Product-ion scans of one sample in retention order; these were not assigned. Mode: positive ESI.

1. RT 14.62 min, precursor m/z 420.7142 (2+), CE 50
788.822 : 15; 683.394 : 17; 228.418 : 100; 173.129 : 35; 110.625 : 15; 110.072 : 20; 94.988 : 16

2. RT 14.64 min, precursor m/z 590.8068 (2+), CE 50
852.412 : 42; 360.834 : 34; 360.770 : 34; 319.116 : 36; 228.421 : 100; 217.601 : 33; 211.159 : 32; 176.295 : 33; 143.439 : 38; 129.103 : 33

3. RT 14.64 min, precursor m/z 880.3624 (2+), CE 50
788.482 : 14; 515.458 : 17; 485.067 : 16; 300.258 : 15; 228.437 : 27; 228.407 : 100; 176.718 : 16

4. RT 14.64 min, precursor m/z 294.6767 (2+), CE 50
228.428 : 61; 228.397 : 17; 225.175 : 11; 214.129 : 14; 197.103 : 21; 130.086 : 12; 129.102 : 12; 86.096 : 18; 84.081 : 100; 70.065 : 16

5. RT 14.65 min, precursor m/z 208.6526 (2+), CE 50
228.409 : 25; 203.962 : 10; 157.109 : 20; 136.660 : 9; 129.101 : 12; 112.087 : 14; 84.081 : 86; 84.044 : 11; 70.065 : 100; 60.044 : 18

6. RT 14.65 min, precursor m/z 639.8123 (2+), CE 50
950.484 : 15; 872.739 : 13; 639.812 : 75; 582.299 : 33; 469.630 : 14; 354.959 : 14; 228.418 : 100; 171.077 : 25; 139.085 : 14

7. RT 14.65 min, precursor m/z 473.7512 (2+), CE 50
368.400 : 4; 250.178 : 4; 228.418 : 100; 129.103 : 6; 120.866 : 4

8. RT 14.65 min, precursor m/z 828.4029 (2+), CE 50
1240.619 : 23; 1041.204 : 18; 303.571 : 15; 289.378 : 19; 228.416 : 100; 171.077 : 43

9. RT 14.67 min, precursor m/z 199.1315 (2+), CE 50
236.545 : 8; 228.439 : 19; 228.409 : 100; 110.072 : 11; 86.097 : 21; 84.081 : 59; 82.075 : 9; 70.065 : 9; 70.029 : 10; 50.193 : 8

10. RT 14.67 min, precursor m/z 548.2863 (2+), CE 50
1072.332 : 7; 1037.113 : 8; 870.331 : 7; 548.281 : 9; 430.380 : 8; 328.705 : 6; 320.171 : 9; 228.417 : 100; 125.207 : 6

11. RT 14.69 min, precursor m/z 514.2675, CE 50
189.015 : 38; 178.041 : 40; 143.118 : 45; 117.970 : 40; 115.077 : 38; 106.987 : 39; 86.097 : 57; 86.060 : 79; 70.065 : 100

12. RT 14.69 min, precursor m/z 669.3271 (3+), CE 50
1635.284 : 22; 647.997 : 18; 647.660 : 19; 503.674 : 21; 228.431 : 100; 228.398 : 63; 206.391 : 17; 186.817 : 17; 166.816 : 17; 151.933 : 19

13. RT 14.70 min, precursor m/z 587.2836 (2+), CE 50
585.575 : 16; 357.911 : 14; 259.350 : 14; 228.418 : 100; 170.834 : 14

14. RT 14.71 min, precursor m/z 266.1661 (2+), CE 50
228.434 : 19; 228.401 : 16; 225.172 : 10; 130.086 : 11; 129.102 : 16; 110.072 : 20; 86.097 : 12; 84.081 : 100; 70.065 : 51; 60.056 : 12

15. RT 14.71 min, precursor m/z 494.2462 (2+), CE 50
809.875 : 12; 744.397 : 12; 446.235 : 16; 372.699 : 22; 331.209 : 21; 228.417 : 100; 173.056 : 19; 145.061 : 16; 132.005 : 13; 129.103 : 33

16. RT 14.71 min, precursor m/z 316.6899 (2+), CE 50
241.131 : 13; 228.430 : 39; 228.399 : 18; 130.087 : 14; 129.103 : 17; 86.096 : 14; 84.081 : 100; 74.060 : 14; 72.081 : 12; 70.065 : 23

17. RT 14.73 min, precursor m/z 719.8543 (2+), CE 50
719.853 : 100; 634.805 : 48; 374.841 : 20; 267.753 : 20; 266.871 : 17; 249.782 : 16; 228.431 : 22; 228.407 : 29

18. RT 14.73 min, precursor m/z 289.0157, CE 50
228.430 : 56; 228.401 : 39; 195.024 : 21; 165.221 : 21; 103.947 : 17; 76.326 : 18; 60.044 : 100

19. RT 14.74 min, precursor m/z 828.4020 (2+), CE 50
1269.583 : 42; 1268.565 : 33; 1241.617 : 35; 1240.594 : 67; 388.219 : 68; 300.120 : 47; 296.894 : 30; 228.420 : 100; 175.391 : 27; 171.077 : 94

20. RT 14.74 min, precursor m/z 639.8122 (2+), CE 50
1152.423 : 45; 691.491 : 42; 639.813 : 100; 582.299 : 83; 529.839 : 47; 240.866 : 44; 228.436 : 54; 228.409 : 67

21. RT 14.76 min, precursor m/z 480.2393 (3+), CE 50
578.282 : 11; 549.770 : 8; 543.771 : 8; 501.236 : 10; 486.367 : 9; 228.418 : 100; 223.950 : 9

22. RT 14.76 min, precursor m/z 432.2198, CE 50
432.222 : 46; 211.120 : 19; 115.087 : 22; 93.020 : 23; 70.065 : 100

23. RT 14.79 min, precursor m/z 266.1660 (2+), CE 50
231.125 : 10; 228.417 : 85; 157.108 : 9; 130.086 : 6; 129.102 : 11; 112.087 : 10; 110.071 : 33; 84.081 : 100; 70.065 : 51; 69.069 : 7

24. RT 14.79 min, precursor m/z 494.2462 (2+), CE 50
308.203 : 14; 265.442 : 16; 228.440 : 26; 228.409 : 100; 173.055 : 16; 129.102 : 23

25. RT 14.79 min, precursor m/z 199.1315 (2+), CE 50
377.806 : 16; 304.229 : 16; 278.014 : 17; 228.424 : 98; 116.033 : 18; 115.178 : 17; 110.071 : 51; 86.096 : 82; 84.081 : 100; 69.070 : 22

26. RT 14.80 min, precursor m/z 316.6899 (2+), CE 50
258.157 : 10; 241.130 : 20; 147.113 : 8; 130.086 : 19; 129.102 : 18; 112.087 : 9; 86.096 : 19; 84.081 : 100; 74.060 : 21; 70.065 : 23

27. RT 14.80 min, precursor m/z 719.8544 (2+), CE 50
984.453 : 15; 941.446 : 9; 719.855 : 100; 635.306 : 13; 634.805 : 27; 626.288 : 13; 541.256 : 14; 228.421 : 23; 175.120 : 11; 171.076 : 20

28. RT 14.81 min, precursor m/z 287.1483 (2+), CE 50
228.417 : 100; 185.104 : 23; 145.061 : 21; 120.081 : 45; 116.034 : 25; 112.087 : 19; 110.071 : 67; 84.081 : 20; 74.060 : 66; 70.065 : 69

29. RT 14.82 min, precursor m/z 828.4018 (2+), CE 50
1240.579 : 22; 1089.725 : 24; 995.060 : 22; 924.111 : 19; 756.387 : 30; 607.933 : 21; 388.216 : 24; 300.119 : 21; 228.410 : 100; 171.077 : 46

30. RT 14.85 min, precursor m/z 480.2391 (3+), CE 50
1021.048 : 22; 634.792 : 25; 578.279 : 48; 501.242 : 53; 228.430 : 100; 228.399 : 38; 224.359 : 16; 171.077 : 25

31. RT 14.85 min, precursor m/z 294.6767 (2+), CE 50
287.400 : 10; 228.411 : 54; 214.130 : 17; 197.104 : 33; 129.103 : 20; 123.571 : 9; 115.086 : 11; 86.097 : 25; 84.081 : 100; 70.065 : 17

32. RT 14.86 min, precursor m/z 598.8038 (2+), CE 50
1092.500 : 16; 613.592 : 17; 228.439 : 28; 228.409 : 100; 182.243 : 15

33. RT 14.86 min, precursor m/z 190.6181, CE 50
142.866 : 34; 113.949 : 31; 110.071 : 58; 86.096 : 74; 84.081 : 100

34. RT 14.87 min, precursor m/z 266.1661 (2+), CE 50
249.134 : 12; 231.126 : 10; 228.433 : 94; 228.401 : 89; 129.103 : 15; 110.071 : 53; 106.190 : 8; 86.097 : 10; 84.081 : 100; 70.065 : 16

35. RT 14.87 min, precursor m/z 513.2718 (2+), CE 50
341.552 : 16; 235.926 : 17; 228.430 : 100; 228.399 : 41; 129.103 : 54; 127.086 : 16; 118.330 : 19

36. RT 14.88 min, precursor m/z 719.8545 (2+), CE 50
984.461 : 8; 719.854 : 100; 635.305 : 8; 634.804 : 23; 626.786 : 7; 626.293 : 17; 541.257 : 16; 228.438 : 15; 228.405 : 36; 171.076 : 22

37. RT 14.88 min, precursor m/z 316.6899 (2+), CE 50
241.129 : 26; 228.417 : 48; 147.113 : 9; 130.087 : 16; 129.102 : 12; 112.087 : 10; 86.097 : 21; 84.081 : 100; 74.060 : 19; 70.065 : 22

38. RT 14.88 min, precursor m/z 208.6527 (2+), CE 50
288.203 : 12; 228.407 : 10; 175.120 : 9; 130.087 : 9; 112.087 : 8; 86.096 : 22; 84.081 : 100; 70.065 : 47; 60.056 : 8; 56.050 : 7

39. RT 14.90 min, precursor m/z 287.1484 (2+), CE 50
228.429 : 100; 228.397 : 39; 185.104 : 23; 120.081 : 25; 116.034 : 10; 110.071 : 37; 84.081 : 23; 74.060 : 11; 70.385 : 9; 70.065 : 30

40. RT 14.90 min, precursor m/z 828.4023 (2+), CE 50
1143.951 : 19; 476.868 : 13; 450.858 : 14; 263.383 : 14; 228.435 : 86; 228.402 : 100

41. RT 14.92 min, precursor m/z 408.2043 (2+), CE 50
572.246 : 7; 544.721 : 6; 228.411 : 100; 131.822 : 5; 129.103 : 7; 94.589 : 6

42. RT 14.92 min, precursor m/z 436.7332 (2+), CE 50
676.595 : 16; 631.354 : 18; 504.923 : 15; 446.236 : 22; 331.210 : 19; 228.412 : 100; 129.102 : 40; 108.324 : 17; 99.127 : 15; 94.603 : 14

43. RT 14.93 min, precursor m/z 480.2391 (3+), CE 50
930.755 : 26; 759.283 : 25; 549.771 : 49; 548.798 : 25; 532.475 : 24; 501.242 : 40; 251.796 : 29; 228.434 : 86; 228.402 : 100; 183.115 : 25

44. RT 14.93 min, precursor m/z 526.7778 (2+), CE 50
1034.740 : 8; 584.282 : 9; 545.806 : 10; 512.745 : 9; 484.839 : 8; 228.417 : 100; 212.098 : 8; 155.406 : 7

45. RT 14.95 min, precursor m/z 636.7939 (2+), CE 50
895.648 : 40; 593.568 : 40; 463.541 : 37; 422.401 : 45; 418.336 : 46; 228.425 : 100

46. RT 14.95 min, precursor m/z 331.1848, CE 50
197.779 : 62; 128.071 : 64; 127.980 : 46; 86.096 : 75; 82.065 : 100; 55.054 : 50

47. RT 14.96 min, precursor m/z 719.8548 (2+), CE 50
1212.378 : 12; 719.851 : 67; 635.308 : 17; 634.806 : 26; 541.257 : 30; 243.986 : 12; 228.411 : 100; 171.077 : 33; 158.094 : 12

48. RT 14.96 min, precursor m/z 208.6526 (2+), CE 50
228.410 : 100; 181.098 : 17; 132.928 : 11; 113.774 : 12; 105.936 : 10; 84.081 : 45; 84.045 : 13; 73.458 : 10; 70.065 : 39

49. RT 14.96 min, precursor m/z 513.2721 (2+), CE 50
769.373 : 35; 453.976 : 22; 301.189 : 33; 228.431 : 99; 228.401 : 42; 223.571 : 22; 208.988 : 23; 129.103 : 100; 120.655 : 20; 108.344 : 24

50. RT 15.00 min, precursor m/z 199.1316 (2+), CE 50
274.337 : 15; 228.408 : 37; 156.077 : 47; 123.051 : 14; 110.071 : 51; 86.096 : 100; 84.081 : 41; 74.097 : 13; 72.080 : 14; 69.070 : 28

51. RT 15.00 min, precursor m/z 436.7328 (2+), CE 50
679.323 : 10; 446.231 : 15; 372.706 : 13; 331.210 : 22; 228.418 : 100; 175.119 : 18; 149.809 : 11; 129.103 : 36; 112.087 : 11; 101.071 : 14

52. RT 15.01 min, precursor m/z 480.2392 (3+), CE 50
847.494 : 10; 496.066 : 9; 329.119 : 11; 228.440 : 15; 228.410 : 100; 152.741 : 8

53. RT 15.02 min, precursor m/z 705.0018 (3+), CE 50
1412.604 : 8; 444.704 : 8; 350.682 : 7; 228.439 : 25; 228.407 : 100; 190.525 : 8

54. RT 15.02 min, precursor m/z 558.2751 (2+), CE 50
605.428 : 6; 228.428 : 100; 228.396 : 30

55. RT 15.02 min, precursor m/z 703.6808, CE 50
229.722 : 87; 228.406 : 100; 226.397 : 93; 186.371 : 92; 145.935 : 90; 113.250 : 93

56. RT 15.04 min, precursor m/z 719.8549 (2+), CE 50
719.855 : 25; 718.119 : 20; 515.679 : 26; 471.441 : 21; 439.219 : 20; 228.412 : 100; 156.923 : 21

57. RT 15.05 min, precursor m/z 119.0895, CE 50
102.091 : 53; 84.081 : 67; 83.940 : 31; 73.084 : 100

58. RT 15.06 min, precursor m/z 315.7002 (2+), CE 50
411.579 : 8; 378.215 : 7; 228.437 : 51; 228.405 : 99; 212.815 : 8; 129.102 : 15; 84.081 : 100; 79.318 : 9; 72.081 : 30; 70.065 : 10

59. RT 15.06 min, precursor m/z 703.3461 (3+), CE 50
1091.947 : 20; 463.796 : 19; 228.515 : 19; 228.456 : 49; 228.406 : 100; 228.388 : 58; 190.793 : 19; 175.646 : 18

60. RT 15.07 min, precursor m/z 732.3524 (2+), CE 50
1460.795 : 12; 732.359 : 17; 548.506 : 11; 508.949 : 11; 445.750 : 10; 255.896 : 11; 242.236 : 10; 228.418 : 100; 174.530 : 12

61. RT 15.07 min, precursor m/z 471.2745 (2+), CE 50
768.977 : 32; 629.661 : 31; 550.728 : 35; 228.455 : 46; 228.406 : 74; 228.384 : 40; 173.129 : 43; 129.102 : 64; 110.072 : 100

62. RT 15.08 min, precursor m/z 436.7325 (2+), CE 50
631.358 : 24; 343.198 : 24; 228.434 : 88; 228.402 : 100; 129.103 : 66; 101.071 : 21

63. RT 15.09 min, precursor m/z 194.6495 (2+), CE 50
228.426 : 100; 171.212 : 13; 98.060 : 23; 84.081 : 98; 70.157 : 15; 70.065 : 20; 66.653 : 15

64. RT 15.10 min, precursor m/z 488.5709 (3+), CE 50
1236.300 : 23; 228.481 : 18; 228.419 : 100

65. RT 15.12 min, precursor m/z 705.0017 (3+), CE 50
1227.321 : 9; 736.648 : 8; 733.856 : 8; 731.873 : 8; 683.669 : 16; 683.336 : 13; 317.662 : 9; 228.438 : 29; 228.406 : 100; 166.778 : 7

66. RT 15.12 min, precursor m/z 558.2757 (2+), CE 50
744.393 : 7; 228.422 : 100; 210.791 : 6; 129.103 : 9; 128.899 : 7

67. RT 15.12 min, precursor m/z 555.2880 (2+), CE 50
638.216 : 15; 243.921 : 13; 228.432 : 100; 228.399 : 65; 170.690 : 12; 136.100 : 12; 116.082 : 12

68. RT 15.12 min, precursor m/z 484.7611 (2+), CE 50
721.768 : 56; 228.411 : 100; 129.103 : 75

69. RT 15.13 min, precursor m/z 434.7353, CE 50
278.970 : 29; 205.102 : 26; 180.100 : 26; 156.040 : 31; 84.081 : 46; 70.065 : 100

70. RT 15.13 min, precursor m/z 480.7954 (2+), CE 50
273.258 : 22; 270.097 : 19; 228.417 : 100; 227.285 : 19; 102.391 : 19

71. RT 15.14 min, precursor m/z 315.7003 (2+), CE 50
629.543 : 8; 228.417 : 51; 201.124 : 9; 175.120 : 8; 129.102 : 12; 85.336 : 6; 84.081 : 100; 79.679 : 6; 72.081 : 38; 70.065 : 12

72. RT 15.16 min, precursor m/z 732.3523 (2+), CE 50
950.447 : 20; 732.358 : 64; 723.832 : 19; 582.302 : 20; 240.884 : 15; 228.438 : 40; 228.406 : 100; 191.580 : 16; 171.077 : 31; 166.423 : 16

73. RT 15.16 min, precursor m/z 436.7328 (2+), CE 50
317.537 : 18; 239.716 : 18; 228.425 : 100; 127.554 : 19; 111.021 : 20; 100.063 : 23; 95.093 : 19

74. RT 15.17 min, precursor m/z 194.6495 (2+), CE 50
346.666 : 6; 289.038 : 6; 228.423 : 14; 130.087 : 9; 129.103 : 16; 86.096 : 37; 84.081 : 100; 83.449 : 6; 59.205 : 6; 56.049 : 7

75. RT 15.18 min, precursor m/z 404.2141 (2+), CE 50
583.800 : 9; 228.439 : 33; 228.407 : 100; 129.102 : 15; 91.092 : 9

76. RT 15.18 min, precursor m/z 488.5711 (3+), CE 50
559.987 : 33; 343.961 : 26; 228.429 : 100; 228.396 : 43; 228.377 : 33; 157.433 : 26

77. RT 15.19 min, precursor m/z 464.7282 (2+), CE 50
249.935 : 18; 249.427 : 16; 228.430 : 100; 228.398 : 56; 212.000 : 18; 202.190 : 18

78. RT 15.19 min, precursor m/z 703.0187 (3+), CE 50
2007.489 : 25; 1567.049 : 26; 573.611 : 21; 528.701 : 24; 437.320 : 21; 228.452 : 44; 228.426 : 100; 228.370 : 38; 228.314 : 21; 180.343 : 21

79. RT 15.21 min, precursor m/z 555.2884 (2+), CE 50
927.275 : 57; 866.410 : 67; 781.391 : 88; 673.983 : 58; 641.303 : 100; 555.294 : 69; 301.187 : 59; 244.167 : 87; 228.421 : 91; 129.102 : 75

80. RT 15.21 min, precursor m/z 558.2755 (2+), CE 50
980.371 : 22; 516.081 : 20; 228.435 : 60; 228.404 : 100; 225.579 : 21; 205.583 : 19; 129.103 : 36

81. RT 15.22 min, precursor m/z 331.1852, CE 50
128.071 : 93; 86.096 : 60; 84.081 : 63; 82.065 : 100; 70.065 : 92

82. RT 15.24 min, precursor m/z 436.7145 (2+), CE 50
732.282 : 23; 546.917 : 22; 261.380 : 23; 228.423 : 100; 139.663 : 18; 129.103 : 20; 109.488 : 23; 95.321 : 22

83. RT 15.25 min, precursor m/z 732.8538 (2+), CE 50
950.474 : 34; 732.857 : 100; 672.088 : 19; 582.301 : 46; 511.676 : 19; 295.580 : 18; 228.431 : 38; 228.402 : 33; 173.404 : 21; 171.077 : 42

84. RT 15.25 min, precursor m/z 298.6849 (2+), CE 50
241.296 : 8; 228.438 : 30; 228.406 : 100; 171.849 : 9; 149.260 : 8; 94.358 : 9; 88.312 : 8; 83.826 : 8; 70.065 : 62; 63.403 : 8

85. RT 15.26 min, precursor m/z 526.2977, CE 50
523.994 : 28; 462.861 : 28; 150.988 : 27; 143.041 : 27; 129.104 : 31; 110.072 : 100; 84.081 : 78; 70.065 : 51

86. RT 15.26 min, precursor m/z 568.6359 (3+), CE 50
564.359 : 21; 452.088 : 20; 228.477 : 16; 228.418 : 100

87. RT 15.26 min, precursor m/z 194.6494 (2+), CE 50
228.436 : 9; 228.405 : 17; 147.112 : 5; 130.086 : 10; 129.102 : 10; 94.993 : 5; 86.096 : 49; 84.081 : 100; 70.065 : 5; 69.070 : 5

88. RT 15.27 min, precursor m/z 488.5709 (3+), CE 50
787.549 : 18; 640.315 : 22; 582.301 : 20; 331.369 : 16; 228.436 : 40; 228.405 : 100; 171.076 : 21

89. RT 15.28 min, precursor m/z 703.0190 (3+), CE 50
970.646 : 28; 703.024 : 100; 381.598 : 27; 271.951 : 24; 228.433 : 98; 228.401 : 80; 225.185 : 29; 173.665 : 26; 171.847 : 25; 155.081 : 26

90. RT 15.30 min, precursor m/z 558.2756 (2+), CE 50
803.871 : 14; 481.131 : 11; 331.207 : 19; 298.105 : 13; 228.435 : 81; 228.402 : 100; 129.103 : 13

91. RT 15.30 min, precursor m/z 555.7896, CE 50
511.192 : 10; 140.970 : 10; 84.081 : 15; 70.065 : 100

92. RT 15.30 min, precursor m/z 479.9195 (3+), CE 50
452.845 : 10; 317.384 : 9; 294.510 : 9; 239.146 : 9; 228.429 : 100; 228.397 : 39

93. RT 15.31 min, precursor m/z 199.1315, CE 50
160.010 : 30; 156.076 : 49; 110.071 : 58; 86.097 : 57; 84.081 : 100

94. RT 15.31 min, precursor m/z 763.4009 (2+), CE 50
1030.128 : 16; 794.499 : 15; 228.408 : 100; 155.082 : 16; 151.868 : 14

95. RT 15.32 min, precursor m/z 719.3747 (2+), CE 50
1044.719 : 14; 442.138 : 14; 330.876 : 14; 257.223 : 13; 240.523 : 15; 232.289 : 12; 228.433 : 100; 228.401 : 95; 226.180 : 14

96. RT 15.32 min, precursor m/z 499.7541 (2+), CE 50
912.847 : 28; 747.228 : 28; 455.791 : 28; 322.763 : 30; 267.598 : 26; 228.457 : 45; 228.404 : 100; 195.513 : 28; 151.953 : 26; 143.755 : 27

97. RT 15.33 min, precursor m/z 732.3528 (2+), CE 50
951.464 : 17; 950.483 : 21; 793.769 : 16; 754.743 : 16; 743.171 : 17; 732.353 : 100; 582.800 : 18; 582.303 : 35; 228.410 : 57; 171.078 : 18

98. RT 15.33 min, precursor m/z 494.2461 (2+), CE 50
730.390 : 54; 689.610 : 33; 617.341 : 39; 432.219 : 38; 365.695 : 53; 228.431 : 61; 228.402 : 54; 222.398 : 30; 159.076 : 28; 129.102 : 100

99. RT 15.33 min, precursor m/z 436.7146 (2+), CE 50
493.560 : 10; 457.639 : 10; 436.717 : 11; 329.159 : 12; 228.418 : 100; 180.814 : 8; 167.517 : 9; 129.102 : 12

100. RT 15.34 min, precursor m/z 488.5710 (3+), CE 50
639.811 : 16; 420.151 : 12; 260.412 : 11; 228.411 : 100

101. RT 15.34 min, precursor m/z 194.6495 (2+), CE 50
320.483 : 6; 228.417 : 100; 228.391 : 8; 170.312 : 5; 167.630 : 5; 108.114 : 6; 84.081 : 15; 71.516 : 5; 70.065 : 8; 59.731 : 5

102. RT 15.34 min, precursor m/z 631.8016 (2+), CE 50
1183.767 : 19; 228.418 : 100

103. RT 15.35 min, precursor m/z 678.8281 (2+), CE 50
622.680 : 4; 559.562 : 4; 374.586 : 4; 372.696 : 4; 233.955 : 3; 228.417 : 100; 205.067 : 4; 193.607 : 3; 165.978 : 4; 142.039 : 4

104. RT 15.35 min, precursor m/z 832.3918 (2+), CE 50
832.392 : 75; 542.941 : 18; 534.842 : 16; 453.083 : 16; 398.909 : 17; 347.339 : 16; 287.596 : 17; 228.465 : 29; 228.407 : 100; 228.342 : 18

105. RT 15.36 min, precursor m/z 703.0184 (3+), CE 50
1126.766 : 21; 703.014 : 63; 401.719 : 19; 295.209 : 19; 257.994 : 18; 228.410 : 100; 208.225 : 18; 184.025 : 18; 171.077 : 34; 155.081 : 24

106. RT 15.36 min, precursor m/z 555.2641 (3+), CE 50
806.040 : 14; 618.420 : 14; 605.783 : 31; 586.827 : 15; 484.470 : 15; 306.849 : 15; 233.611 : 15; 228.417 : 100

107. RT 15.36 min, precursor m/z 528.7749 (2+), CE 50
247.176 : 14; 228.417 : 100; 188.707 : 12; 187.107 : 19; 129.102 : 27; 127.086 : 12

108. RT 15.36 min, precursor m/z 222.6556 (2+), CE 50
412.293 : 16; 228.423 : 38; 216.792 : 18; 175.119 : 17; 117.938 : 16; 86.097 : 58; 70.065 : 100; 69.070 : 16; 67.341 : 16; 60.056 : 23

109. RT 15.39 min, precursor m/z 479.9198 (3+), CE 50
785.483 : 25; 357.111 : 31; 237.653 : 24; 228.434 : 78; 228.402 : 100

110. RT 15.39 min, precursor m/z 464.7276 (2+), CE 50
509.195 : 13; 494.344 : 13; 457.295 : 13; 371.696 : 13; 301.178 : 12; 228.436 : 50; 228.404 : 100; 166.262 : 12; 158.398 : 12

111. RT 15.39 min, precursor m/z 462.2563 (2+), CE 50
908.161 : 25; 559.049 : 22; 366.569 : 24; 351.013 : 27; 228.410 : 100; 133.894 : 26; 130.753 : 22; 124.997 : 23

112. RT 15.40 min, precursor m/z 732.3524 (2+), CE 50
951.431 : 18; 950.464 : 22; 826.676 : 16; 732.356 : 100; 714.828 : 17; 597.095 : 19; 582.300 : 60; 492.596 : 17; 228.407 : 40; 214.699 : 17

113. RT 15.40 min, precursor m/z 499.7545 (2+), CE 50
850.936 : 26; 699.290 : 26; 645.344 : 35; 228.418 : 100; 130.536 : 23; 128.071 : 26; 115.087 : 47

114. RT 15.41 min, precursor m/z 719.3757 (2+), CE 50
719.368 : 17; 455.517 : 16; 228.424 : 100

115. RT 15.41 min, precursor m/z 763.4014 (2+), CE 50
979.585 : 18; 670.854 : 14; 288.551 : 14; 228.417 : 100; 163.420 : 13; 151.651 : 11

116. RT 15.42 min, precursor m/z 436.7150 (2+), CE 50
629.260 : 11; 312.133 : 9; 295.721 : 7; 244.166 : 12; 228.418 : 100; 130.086 : 7; 129.102 : 9; 127.086 : 11; 123.352 : 7; 115.087 : 7

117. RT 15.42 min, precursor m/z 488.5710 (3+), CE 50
683.344 : 10; 639.813 : 11; 228.439 : 24; 228.408 : 100; 171.078 : 11

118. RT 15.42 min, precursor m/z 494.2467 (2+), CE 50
944.806 : 14; 730.379 : 25; 432.220 : 16; 358.177 : 11; 304.195 : 12; 275.039 : 12; 228.417 : 100; 201.560 : 14; 129.103 : 23

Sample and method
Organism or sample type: Escherichia coli
Acquired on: Thermo Orbitrap Exploris 240
Strain: clinical isolate
Material: culture supernatant
Time: 4 h
Dose: 4x MIC
Project: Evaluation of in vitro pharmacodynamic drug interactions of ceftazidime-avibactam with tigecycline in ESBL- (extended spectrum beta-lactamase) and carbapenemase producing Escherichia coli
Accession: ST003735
